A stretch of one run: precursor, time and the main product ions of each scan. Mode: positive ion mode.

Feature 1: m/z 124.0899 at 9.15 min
M/Z & Abund \\
124.0866 & 100 \\
121.9672 & 1 \\
107.0620 & 1 \\
101.9458 & 1 \\
82.0654 & 1 \\

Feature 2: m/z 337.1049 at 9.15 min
M/Z & Abund \\
337.1043 & 100 \\
303.3132 & 5 \\
281.1586 & 5 \\
266.9903 & 3 \\
206.9652 & 3 \\
192.1042 & 4 \\
170.0300 & 4 \\
169.0917 & 3 \\
169.0329 & 12 \\
163.0117 & 3 \\
140.9717 & 4 \\

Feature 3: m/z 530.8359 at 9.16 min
M/Z & Abund \\
513.0089 & 6 \\
472.9449 & 6 \\
460.9255 & 8 \\
448.9604 & 6 \\
338.9652 & 5 \\
284.8164 & 7 \\
282.2830 & 5 \\
243.9405 & 5 \\
242.8463 & 5 \\
226.9522 & 100 \\
208.9147 & 11 \\
200.9531 & 5 \\
193.0595 & 9 \\
190.8985 & 22 \\
190.8802 & 9 \\
184.8917 & 24 \\
158.9639 & 23 \\
90.9776 & 8 \\

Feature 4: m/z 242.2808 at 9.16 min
M/Z & Abund \\
216.0817 & 36 \\
202.8946 & 47 \\
184.8896 & 65 \\
161.9671 & 33 \\
158.9661 & 37 \\
128.0927 & 44 \\
112.0487 & 45 \\
85.0997 & 100 \\

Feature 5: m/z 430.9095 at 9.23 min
M/Z & Abund \\
429.2775 & 23 \\
428.3095 & 5 \\
371.1672 & 5 \\
343.2264 & 6 \\
323.9581 & 6 \\
318.8667 & 7 \\
294.9391 & 8 \\
282.8188 & 6 \\
268.1008 & 7 \\
241.8785 & 5 \\
226.9509 & 100 \\
225.9201 & 6 \\
222.9735 & 9 \\
167.0722 & 7 \\
155.1424 & 6 \\
107.9672 & 6 \\
90.9776 & 12 \\
82.9432 & 7 \\

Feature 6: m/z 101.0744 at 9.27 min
M/Z & Abund \\
101.0709 & 100 \\
99.0057 & 6 \\
98.0073 & 9 \\

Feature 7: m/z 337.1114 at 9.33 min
M/Z & Abund \\
296.1516 & 48 \\
277.8812 & 38 \\
275.1972 & 44 \\
268.9848 & 40 \\
253.8863 & 46 \\
184.8860 & 100 \\
169.0363 & 60 \\
158.9636 & 40 \\

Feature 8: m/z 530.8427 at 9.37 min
M/Z & Abund \\
509.4460 & 8 \\
420.8053 & 5 \\
346.7840 & 7 \\
342.7809 & 7 \\
317.9852 & 5 \\
294.9486 & 5 \\
282.8363 & 5 \\
228.9397 & 6 \\
226.9514 & 100 \\
216.9256 & 4 \\
198.9550 & 6 \\
184.9098 & 5 \\
184.8889 & 7 \\
158.9653 & 19 \\
135.1136 & 4 \\
123.0388 & 5 \\
107.9668 & 5 \\
90.9771 & 35 \\

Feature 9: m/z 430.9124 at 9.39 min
M/Z & Abund \\
429.3688 & 6 \\
429.2883 & 14 \\
429.1754 & 7 \\
384.8312 & 6 \\
371.1640 & 12 \\
302.9618 & 6 \\
294.8981 & 11 \\
275.0484 & 5 \\
258.8862 & 10 \\
226.9500 & 100 \\
220.8249 & 7 \\
208.1846 & 6 \\
184.8918 & 12 \\
158.9619 & 35 \\
140.8680 & 5 \\
107.9676 & 5 \\
91.9814 & 9 \\
90.9766 & 29 \\

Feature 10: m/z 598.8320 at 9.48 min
M/Z & Abund \\
596.6000 & 14 \\
596.3785 & 18 \\
530.8123 & 11 \\
432.9425 & 10 \\
363.0038 & 10 \\
362.9261 & 33 \\
352.7888 & 9 \\
344.7682 & 9 \\
337.1042 & 9 \\
328.8743 & 10 \\
325.9941 & 10 \\
317.8119 & 10 \\
286.2848 & 9 \\
268.9519 & 12 \\
226.9495 & 100 \\
200.9548 & 21 \\
158.9652 & 32 \\
90.9767 & 29 \\

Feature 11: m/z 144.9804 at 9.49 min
M/Z & Abund \\
144.9821 & 25 \\
131.9632 & 14 \\
123.9652 & 5 \\
122.9701 & 5 \\
121.9654 & 100 \\

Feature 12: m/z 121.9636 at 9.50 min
M/Z & Abund \\
122.0956 & 14 \\
122.0568 & 7 \\
121.9670 & 100 \\

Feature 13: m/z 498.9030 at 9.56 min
M/Z & Abund \\
460.2704 & 9 \\
430.9087 & 8 \\
367.1818 & 10 \\
362.9272 & 29 \\
326.8769 & 9 \\
319.8915 & 10 \\
267.0029 & 8 \\
252.8751 & 13 \\
227.9583 & 11 \\
226.9526 & 100 \\
191.0186 & 8 \\
159.9645 & 8 \\
158.9656 & 51 \\
148.9305 & 8 \\
137.0039 & 8 \\
107.9647 & 10 \\
102.0749 & 8 \\
90.9786 & 18 \\

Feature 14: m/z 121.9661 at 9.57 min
M/Z & Abund \\
121.9654 & 100 \\
103.9547 & 8 \\
83.0595 & 7 \\

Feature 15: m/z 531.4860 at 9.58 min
M/Z & Abund \\
531.4862 & 83 \\
362.9230 & 7 \\
294.9404 & 4 \\
226.9507 & 100 \\
158.9635 & 28 \\
90.9758 & 15 \\

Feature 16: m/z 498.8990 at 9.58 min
M/Z & Abund \\
496.3163 & 9 \\
496.1607 & 6 \\
365.0042 & 6 \\
349.1618 & 8 \\
331.0405 & 6 \\
327.2326 & 6 \\
320.8601 & 6 \\
316.2073 & 12 \\
298.9831 & 8 \\
286.9258 & 8 \\
284.8120 & 11 \\
275.9818 & 6 \\
251.1300 & 6 \\
227.9464 & 8 \\
226.9535 & 100 \\
184.8872 & 19 \\
158.9648 & 36 \\
90.9763 & 18 \\

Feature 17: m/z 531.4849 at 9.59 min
M/Z & Abund \\
531.4854 & 100 \\
362.9241 & 4 \\
227.9526 & 9 \\
226.9506 & 90 \\
200.9537 & 5 \\
184.8891 & 4 \\
158.9650 & 13 \\
90.9755 & 23 \\

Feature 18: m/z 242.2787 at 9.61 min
M/Z & Abund \\
214.0083 & 38 \\
172.9778 & 60 \\
166.9655 & 63 \\
162.0665 & 46 \\
139.0963 & 46 \\
107.9699 & 100 \\
90.9765 & 44 \\
85.1015 & 52 \\

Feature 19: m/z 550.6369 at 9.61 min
M/Z & Abund \\
550.6296 & 100 \\
548.3196 & 2 \\
534.4647 & 2 \\
506.7946 & 2 \\
490.9608 & 2 \\
422.8768 & 2 \\
381.1887 & 2 \\
366.1329 & 2 \\
299.0036 & 3 \\
298.3452 & 5 \\
269.0192 & 2 \\
249.0382 & 2 \\
226.9469 & 7 \\
216.9223 & 6 \\
175.0116 & 2 \\
117.9597 & 2 \\
90.9763 & 2 \\
80.9475 & 3 \\

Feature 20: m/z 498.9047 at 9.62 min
M/Z & Abund \\
496.4565 & 7 \\
496.3478 & 7 \\
496.3005 & 10 \\
458.9181 & 9 \\
430.9170 & 6 \\
430.1231 & 6 \\
399.2397 & 6 \\
376.1992 & 10 \\
363.0733 & 8 \\
362.9320 & 12 \\
343.1108 & 9 \\
284.8114 & 13 \\
252.8783 & 16 \\
226.9485 & 100 \\
185.8923 & 8 \\
184.8876 & 13 \\
158.9643 & 39 \\
90.9766 & 29 \\

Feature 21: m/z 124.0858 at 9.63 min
M/Z & Abund \\
124.0869 & 100 \\
115.9651 & 1 \\
107.0632 & 1 \\
83.0628 & 1 \\

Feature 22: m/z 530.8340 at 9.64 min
M/Z & Abund \\
486.9807 & 7 \\
481.8893 & 5 \\
283.2606 & 4 \\
240.9758 & 4 \\
227.9563 & 5 \\
226.9516 & 100 \\
226.9126 & 6 \\
200.9564 & 6 \\
158.9619 & 26 \\
132.9865 & 7 \\
90.9768 & 16 \\

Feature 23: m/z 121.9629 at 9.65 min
M/Z & Abund \\
121.9666 & 100 \\
106.0681 & 6 \\
101.0093 & 4 \\

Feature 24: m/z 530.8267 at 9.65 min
M/Z & Abund \\
482.8292 & 5 \\
473.2710 & 4 \\
461.9680 & 5 \\
363.9269 & 8 \\
362.9299 & 14 \\
346.1415 & 4 \\
329.1956 & 5 \\
294.9439 & 12 \\
244.9630 & 4 \\
227.9540 & 6 \\
226.9526 & 100 \\
189.0261 & 4 \\
182.8932 & 5 \\
158.9636 & 26 \\
90.9764 & 38 \\

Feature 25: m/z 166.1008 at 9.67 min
M/Z & Abund \\
166.0982 & 100 \\
149.0794 & 8 \\
148.0595 & 7 \\
126.1037 & 8 \\
125.0713 & 18 \\
124.0869 & 93 \\
124.0484 & 11 \\
109.0800 & 6 \\

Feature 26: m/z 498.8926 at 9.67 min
M/Z & Abund \\
496.3134 & 5 \\
429.1500 & 7 \\
365.2760 & 6 \\
362.9289 & 15 \\
262.2535 & 6 \\
256.0175 & 9 \\
252.8771 & 9 \\
243.9288 & 6 \\
226.9535 & 100 \\
170.0334 & 6 \\
167.1400 & 6 \\
162.9117 & 6 \\
158.9649 & 43 \\
153.0096 & 8 \\
150.9994 & 6 \\
90.9761 & 32 \\
87.0435 & 6 \\
80.9469 & 7 \\

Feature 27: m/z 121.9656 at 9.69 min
M/Z & Abund \\
121.9661 & 100 \\
80.9397 & 6 \\

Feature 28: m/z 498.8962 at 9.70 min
M/Z & Abund \\
496.5486 & 8 \\
429.1228 & 15 \\
429.0011 & 9 \\
363.9331 & 6 \\
363.8858 & 9 \\
362.9255 & 9 \\
326.8846 & 6 \\
314.8511 & 6 \\
294.9309 & 10 \\
284.8160 & 10 \\
252.8817 & 9 \\
226.9517 & 100 \\
184.8884 & 6 \\
170.0287 & 10 \\
158.9631 & 41 \\
140.0674 & 6 \\
137.0075 & 8 \\
90.9763 & 59 \\

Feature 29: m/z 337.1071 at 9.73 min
M/Z & Abund \\
337.1040 & 100 \\
269.0985 & 5 \\
214.9984 & 6 \\
203.0668 & 5 \\
198.9800 & 6 \\
196.9267 & 11 \\
190.9058 & 4 \\
184.8863 & 6 \\
157.0663 & 5 \\

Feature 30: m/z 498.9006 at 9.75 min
M/Z & Abund \\
497.2760 & 7 \\
496.8273 & 11 \\
496.3449 & 9 \\
456.9787 & 8 \\
432.1623 & 7 \\
430.9856 & 15 \\
362.9248 & 15 \\
333.8443 & 7 \\
326.8758 & 8 \\
295.8909 & 8 \\
294.9366 & 12 \\
294.8618 & 7 \\
252.8740 & 10 \\
227.9586 & 15 \\
226.9518 & 100 \\
223.0959 & 7 \\
158.9651 & 52 \\
90.9772 & 28 \\

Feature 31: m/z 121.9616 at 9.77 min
M/Z & Abund \\
122.0864 & 5 \\
122.0692 & 10 \\
121.9674 & 100 \\

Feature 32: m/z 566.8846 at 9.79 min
M/Z & Abund \\
564.6449 & 8 \\
508.4142 & 8 \\
430.9091 & 24 \\
398.9738 & 7 \\
363.1565 & 8 \\
362.9214 & 31 \\
362.8698 & 9 \\
319.9636 & 7 \\
294.9392 & 11 \\
282.2789 & 13 \\
257.9641 & 11 \\
226.9523 & 100 \\
200.9524 & 19 \\
184.8743 & 11 \\
183.9662 & 12 \\
160.9615 & 9 \\
158.9648 & 17 \\
90.9771 & 24 \\

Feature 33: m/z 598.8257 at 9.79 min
M/Z & Abund \\
596.6047 & 7 \\
433.7993 & 6 \\
392.2383 & 5 \\
362.9313 & 35 \\
342.9004 & 5 \\
326.8854 & 6 \\
325.1594 & 6 \\
294.9418 & 28 \\
258.8923 & 7 \\
226.9539 & 100 \\
218.9231 & 5 \\
216.9230 & 6 \\
200.9334 & 11 \\
175.1287 & 5 \\
160.9662 & 6 \\
158.9659 & 25 \\
143.0683 & 5 \\
90.9771 & 26 \\

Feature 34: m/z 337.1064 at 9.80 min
M/Z & Abund \\
337.1083 & 100 \\
333.9620 & 3 \\
319.1607 & 3 \\
317.2122 & 3 \\
312.1271 & 4 \\
303.3107 & 4 \\
277.0760 & 3 \\
226.9426 & 4 \\
224.0148 & 3 \\
176.9751 & 3 \\
135.0024 & 10 \\
133.9871 & 3 \\

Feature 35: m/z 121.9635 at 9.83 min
M/Z & Abund \\
121.9664 & 100 \\
94.0598 & 6 \\

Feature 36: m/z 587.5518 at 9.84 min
M/Z & Abund \\
587.5461 & 100 \\
472.9179 & 9 \\
448.8198 & 10 \\
422.8632 & 20 \\
352.8871 & 11 \\
352.7759 & 9 \\
295.8958 & 13 \\
226.9499 & 17 \\
216.9225 & 15 \\
209.0805 & 9 \\
191.0259 & 9 \\
184.8825 & 17 \\
177.0603 & 10 \\
165.0209 & 10 \\
158.9627 & 11 \\
107.9695 & 9 \\
90.9756 & 10 \\
80.9470 & 14 \\

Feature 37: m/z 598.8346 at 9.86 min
M/Z & Abund \\
596.3804 & 9 \\
536.2372 & 6 \\
535.0040 & 5 \\
432.8315 & 6 \\
430.9043 & 6 \\
362.9247 & 22 \\
349.1997 & 5 \\
294.9298 & 11 \\
263.0976 & 5 \\
260.9575 & 5 \\
256.9705 & 5 \\
226.9507 & 100 \\
200.9547 & 6 \\
198.9482 & 5 \\
158.9643 & 15 \\
148.0036 & 5 \\
101.0586 & 5 \\
90.9792 & 11 \\

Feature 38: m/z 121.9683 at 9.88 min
M/Z & Abund \\
121.9673 & 100 \\
118.0871 & 5 \\
82.0568 & 6 \\

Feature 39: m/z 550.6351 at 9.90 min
M/Z & Abund \\
550.6296 & 100 \\
548.6489 & 2 \\
548.6055 & 2 \\
506.9327 & 2 \\
504.9474 & 2 \\
488.0192 & 2 \\
316.9802 & 2 \\
313.0100 & 2 \\
299.3520 & 3 \\
298.3469 & 10 \\
246.0237 & 2 \\
243.9425 & 4 \\
226.9629 & 2 \\
216.9258 & 4 \\
177.0178 & 2 \\
158.9651 & 3 \\
157.8895 & 3 \\
90.9779 & 2 \\

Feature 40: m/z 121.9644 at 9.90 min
M/Z & Abund \\
122.0974 & 19 \\
122.0639 & 15 \\
121.9685 & 100 \\
121.0747 & 12 \\
120.9908 & 17 \\

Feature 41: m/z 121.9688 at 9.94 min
M/Z & Abund \\
121.9664 & 100 \\
105.0628 & 6 \\
93.0716 & 13 \\
83.0582 & 7 \\

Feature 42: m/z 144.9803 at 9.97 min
M/Z & Abund \\
144.9808 & 27 \\
131.9613 & 10 \\
123.9665 & 7 \\
121.9665 & 100 \\

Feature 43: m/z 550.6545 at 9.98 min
M/Z & Abund \\
548.6494 & 15 \\
548.3921 & 14 \\
547.0481 & 16 \\
510.9399 & 14 \\
509.0112 & 12 \\
502.9023 & 11 \\
415.9773 & 13 \\
397.9885 & 11 \\
312.9654 & 11 \\
300.9186 & 11 \\
298.3453 & 100 \\
298.2500 & 14 \\
286.3206 & 12 \\
243.9468 & 14 \\
226.9530 & 38 \\
216.9215 & 22 \\
158.9740 & 16 \\
106.9450 & 12 \\

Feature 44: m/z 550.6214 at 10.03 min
M/Z & Abund \\
550.6292 & 100 \\
548.9562 & 2 \\
547.3940 & 2 \\
516.2881 & 1 \\
510.9996 & 1 \\
416.9564 & 2 \\
300.8481 & 2 \\
299.3569 & 2 \\
298.3495 & 14 \\
297.3440 & 1 \\
296.3408 & 1 \\
276.9468 & 3 \\
262.7551 & 2 \\
243.9417 & 4 \\
243.9010 & 1 \\
231.0755 & 2 \\
226.9520 & 2 \\
216.9225 & 5 \\

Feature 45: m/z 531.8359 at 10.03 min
M/Z & Abund \\
529.4792 & 5 \\
365.0233 & 4 \\
362.9251 & 11 \\
343.8715 & 4 \\
226.9515 & 100 \\
158.9646 & 40 \\
120.9881 & 5 \\
90.9763 & 28 \\

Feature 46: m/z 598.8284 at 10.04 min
M/Z & Abund \\
596.3774 & 11 \\
509.2995 & 7 \\
462.9741 & 6 \\
430.9116 & 18 \\
396.9613 & 6 \\
381.9983 & 9 \\
362.9215 & 23 \\
294.9416 & 26 \\
256.9743 & 6 \\
256.9500 & 7 \\
227.9530 & 6 \\
226.9511 & 100 \\
198.9771 & 6 \\
195.9701 & 9 \\
158.9614 & 31 \\
128.9547 & 6 \\
100.9591 & 6 \\
90.9744 & 16 \\

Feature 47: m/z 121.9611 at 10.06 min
M/Z & Abund \\
122.0713 & 11 \\
121.9649 & 100 \\
121.6186 & 3 \\

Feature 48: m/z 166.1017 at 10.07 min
M/Z & Abund \\
151.0071 & 6 \\
149.1054 & 5 \\
148.0836 & 5 \\
140.0866 & 7 \\
126.0855 & 7 \\
125.0807 & 12 \\
125.0563 & 11 \\
124.0875 & 100 \\
124.0101 & 13 \\

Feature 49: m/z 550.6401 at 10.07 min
M/Z & Abund \\
541.0556 & 16 \\
483.0011 & 15 \\
445.2342 & 13 \\
345.1607 & 13 \\
344.8603 & 16 \\
299.3393 & 20 \\
298.3467 & 100 \\
296.3382 & 19 \\
243.9389 & 28 \\
233.1414 & 19 \\
226.9515 & 40 \\
218.9165 & 21 \\
216.9245 & 24 \\
204.9991 & 13 \\
183.1081 & 14 \\
158.9608 & 20 \\
152.9630 & 15 \\
90.9793 & 16 \\

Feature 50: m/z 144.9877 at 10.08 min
M/Z & Abund \\
131.9634 & 10 \\
123.9649 & 5 \\
121.9660 & 100 \\

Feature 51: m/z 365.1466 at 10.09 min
M/Z & Abund \\
321.9076 & 5 \\
252.8801 & 6 \\
248.0081 & 5 \\
243.1037 & 5 \\
239.9302 & 5 \\
226.9541 & 100 \\
158.9644 & 46 \\
106.0398 & 6 \\
90.9772 & 87 \\

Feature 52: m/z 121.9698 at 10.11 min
M/Z & Abund \\
122.0969 & 10 \\
122.0753 & 11 \\
121.9663 & 100 \\
121.9405 & 12 \\

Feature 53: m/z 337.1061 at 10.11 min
M/Z & Abund \\
337.1046 & 100 \\
335.1959 & 4 \\
272.8692 & 3 \\
268.9749 & 5 \\
266.9786 & 4 \\
265.1053 & 7 \\
261.1128 & 3 \\
183.0387 & 3 \\
169.0313 & 5 \\
136.0059 & 3 \\
135.0023 & 3 \\

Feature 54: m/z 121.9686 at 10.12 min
M/Z & Abund \\
121.9663 & 100 \\
103.9552 & 3 \\
98.9505 & 3 \\

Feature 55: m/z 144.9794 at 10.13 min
M/Z & Abund \\
144.9820 & 18 \\
131.9616 & 10 \\
121.9662 & 100 \\

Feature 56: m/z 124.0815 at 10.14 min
M/Z & Abund \\
107.0602 & 40 \\
106.0511 & 12 \\
84.0584 & 25 \\
83.0605 & 100 \\

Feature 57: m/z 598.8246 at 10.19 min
M/Z & Abund \\
596.6016 & 6 \\
582.8551 & 6 \\
538.9861 & 5 \\
504.9259 & 11 \\
430.9167 & 21 \\
362.9275 & 46 \\
295.9090 & 6 \\
294.9379 & 11 \\
276.9423 & 5 \\
263.9583 & 7 \\
258.9012 & 5 \\
226.9523 & 100 \\
226.9161 & 9 \\
200.9527 & 8 \\
190.9003 & 7 \\
161.0203 & 6 \\
158.9649 & 51 \\
90.9765 & 19 \\

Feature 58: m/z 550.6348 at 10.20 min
M/Z & Abund \\
550.6284 & 100 \\
548.3372 & 2 \\
547.3687 & 3 \\
519.3351 & 2 \\
414.0463 & 2 \\
345.2437 & 2 \\
343.2303 & 2 \\
313.1802 & 2 \\
299.3516 & 2 \\
298.3481 & 8 \\
298.3182 & 3 \\
296.3371 & 2 \\
243.9470 & 2 \\
227.9562 & 3 \\
226.9523 & 5 \\
218.9205 & 2 \\
158.9665 & 2 \\
80.9482 & 2 \\

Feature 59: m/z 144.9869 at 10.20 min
M/Z & Abund \\
144.9835 & 26 \\
131.9609 & 10 \\
123.9642 & 5 \\
121.9663 & 100 \\

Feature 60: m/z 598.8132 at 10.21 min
M/Z & Abund \\
504.9174 & 4 \\
430.9182 & 15 \\
369.0136 & 4 \\
362.9284 & 35 \\
294.9410 & 5 \\
263.9596 & 4 \\
235.9654 & 5 \\
226.9524 & 100 \\
176.9719 & 4 \\
174.9486 & 6 \\
159.9641 & 4 \\
158.9657 & 13 \\
90.9776 & 7 \\
80.9444 & 5 \\

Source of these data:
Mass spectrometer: impact
Run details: method: C18 reverse phase, ESI positive, Maxis Impact HD; run type: blank
Project: Malawi Legume Study
Tags: Stool, metabolomics
